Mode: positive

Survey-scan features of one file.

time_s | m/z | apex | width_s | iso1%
183 | 611.287 | 5.0e4 | 139 | -
183 | 579.263 | 3.7e4 | 19 | -
183 | 579.214 | 3.3e4 | 19 | -
185 | 271.074 | 4.4e4 | 27 | -
185 | 579.086 | 3.6e4 | 10 | -
186 | 253.154 | 4.3e4 | 25 | -
188 | 328.139 | 4.4e4 | 40 | -
188 | 220.118 | 3.4e4 | 31 | -
188 | 241.128 | 3.3e4 | 54 | -
189 | 298.149 | 5.2e4 | 44 | -
189 | 297.057 | 4.4e4 | 23 | -
189 | 578.977 | 2.9e4 | 31 | -
191 | 144.065 | 7.0e4 | 42 | -
191 | 125.986 | 6.2e4 | 110 | -
192 | 127.039 | 3.6e5 | 107 | -
192 | 382.186 | 3.0e4 | 26 | -
194 | 818.413 | 1.2e5 | 167 | -
194 | 137.132 | 4.0e4 | 87 | -
194 | 579.340 | 3.9e4 | 8 | -
194 | 326.590 | 2.8e4 | 15 | -
196 | 579.491 | 3.7e4 | 9 | -
196 | 579.328 | 3.6e4 | 12 | -
196 | 104.107 | 2.9e4 | 22 | -
197 | 279.159 | 7.1e4 | 128 | -
197 | 187.096 | 3.9e4 | 125 | -
197 | 579.191 | 3.9e4 | 16 | -
197 | 233.023 | 3.0e4 | 41 | -
199 | 173.165 | 1.1e5 | 21 | -
199 | 173.117 | 5.2e4 | 63 | -
199 | 385.092 | 3.0e4 | 17 | -
201 | 177.034 | 3.6e5 | 127 | -
201 | 141.958 | 9.0e4 | 107 | -
201 | 222.043 | 4.9e4 | 26 | -
201 | 197.850 | 4.7e4 | 9 | -
201 | 105.091 | 3.3e4 | 23 | -
201 | 102.089 | 3.1e4 | 11 | -
203 | 578.942 | 4.0e4 | 20 | -
203 | 197.081 | 3.9e4 | 64 | -
204 | 1101.697 | 6.5e4 | 127 | -
204 | 267.144 | 4.5e4 | 30 | -
204 | 199.096 | 3.9e4 | 30 | -
204 | 290.196 | 3.4e4 | 20 | -
206 | 121.118 | 3.1e4 | 30 | -
206 | 117.055 | 3.1e4 | 22 | -
208 | 163.060 | 4.7e5 | 83 | 7
208 | 134.987 | 1.8e5 | 112 | -
208 | 220.039 | 6.8e4 | 71 | -
208 | 210.061 | 6.6e4 | 62 | -
208 | 157.086 | 5.8e4 | 36 | -
208 | 106.992 | 4.4e4 | 66 | -
208 | 234.133 | 4.1e4 | 30 | -
208 | 579.364 | 4.0e4 | 13 | -
208 | 235.169 | 3.9e4 | 33 | -
210 | 198.097 | 2.2e5 | 62 | 11
210 | 180.086 | 1.8e5 | 59 | 7
210 | 262.165 | 5.0e4 | 30 | -
210 | 197.851 | 4.9e4 | 9 | -
210 | 1119.727 | 4.4e4 | 131 | -
210 | 251.139 | 3.7e4 | 25 | -
210 | 189.105 | 3.2e4 | 31 | -
210 | 579.144 | 2.9e4 | 22 | -
210 | 184.985 | 2.9e4 | 39 | -
212 | 203.052 | 5.8e4 | 50 | -
212 | 109.028 | 4.6e4 | 64 | -
212 | 181.071 | 4.2e4 | 66 | -
212 | 133.049 | 3.6e4 | 36 | -
212 | 579.005 | 3.5e4 | 22 | -
212 | 229.143 | 2.9e4 | 63 | -
212 | 579.062 | 2.9e4 | 18 | -
214 | 127.039 | 3.9e5 | 55 | 7
214 | 159.065 | 5.3e4 | 29 | -
214 | 162.076 | 2.9e4 | 99 | -
215 | 237.091 | 9.6e4 | 110 | -
215 | 155.107 | 7.8e4 | 101 | -
215 | 169.086 | 6.1e4 | 104 | -
215 | 102.089 | 4.7e4 | 24 | -
215 | 220.060 | 4.6e4 | 91 | -
215 | 136.062 | 3.4e4 | 132 | -
215 | 172.152 | 3.3e4 | 40 | -
217 | 285.083 | 7.1e4 | 31 | -
217 | 422.166 | 5.8e4 | 28 | -
217 | 141.091 | 5.7e4 | 86 | -
217 | 177.076 | 4.9e4 | 24 | -
217 | 193.034 | 4.0e4 | 30 | -
217 | 110.009 | 3.7e4 | 92 | -
217 | 540.947 | 3.3e4 | 30 | -
217 | 192.065 | 2.9e4 | 75 | -
219 | 203.139 | 4.3e4 | 35 | -
219 | 1102.700 | 4.0e4 | 116 | -
221 | 197.853 | 4.9e4 | 29 | -
221 | 579.299 | 3.7e4 | 19 | -
223 | 195.087 | 3.1e5 | 55 | -
223 | 371.315 | 7.2e4 | 131 | -
223 | 288.053 | 2.9e4 | 28 | -
223 | 139.112 | 2.9e4 | 85 | -
225 | 123.126 | 4.8e4 | 75 | -
225 | 579.280 | 3.2e4 | 22 | -
227 | 551.351 | 3.4e4 | 55 | -
229 | 100.112 | 9.3e4 | 21 | -
229 | 392.287 | 7.8e4 | 152 | -
